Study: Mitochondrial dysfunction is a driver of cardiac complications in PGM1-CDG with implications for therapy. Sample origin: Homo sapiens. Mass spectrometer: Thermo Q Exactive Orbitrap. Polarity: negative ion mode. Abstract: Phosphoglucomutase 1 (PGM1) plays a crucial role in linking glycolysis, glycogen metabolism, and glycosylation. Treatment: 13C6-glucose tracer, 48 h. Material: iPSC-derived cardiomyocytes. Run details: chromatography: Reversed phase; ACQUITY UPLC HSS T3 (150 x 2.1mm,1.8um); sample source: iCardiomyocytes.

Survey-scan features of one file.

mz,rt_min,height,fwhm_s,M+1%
376.262,30.22,1.3e6,9,19
386.291,30.22,9.4e5,12,26
405.311,30.22,6.3e5,13,-
340.285,30.22,5.6e5,11,-
130.944,30.23,1.1e7,12,-
283.239,30.23,4.3e6,13,18
142.124,30.23,4.1e6,12,8
365.280,30.23,1.9e6,11,20
481.329,30.23,1.3e6,12,27
393.312,30.24,2.1e6,13,27
441.370,30.24,7.3e5,17,-
493.329,30.25,6.4e5,13,32
417.210,30.26,6.7e5,13,30
442.292,30.26,5.5e5,11,-
384.254,30.26,5.3e5,11,-
319.227,30.27,1.3e6,13,22
213.186,30.29,9.3e5,11,-
487.354,30.29,5.7e5,24,31
284.223,30.30,5.8e6,11,19
345.194,30.30,6.4e5,9,-
416.302,30.31,1.9e6,19,-
431.313,30.31,1.4e6,12,23
351.253,30.32,6.7e5,8,-
406.296,30.33,6.3e5,13,-
114.092,30.34,2.2e6,21,-
141.017,30.35,7.0e6,12,-
428.349,30.35,4.6e6,10,23
196.171,30.35,2.1e6,16,13
368.328,30.36,2.1e6,10,24
408.359,30.37,5.8e5,12,25
354.264,30.38,5.7e6,12,-
481.401,30.38,6.7e5,16,25
686.539,30.38,4.8e5,11,45
468.381,30.39,6.6e5,11,30
417.333,30.40,1.2e6,20,-
397.307,30.41,1.3e6,20,20
355.267,30.41,1.3e6,12,-
381.275,30.41,5.3e5,12,-
415.354,30.43,1.4e6,13,25
401.302,30.45,1.5e6,55,23
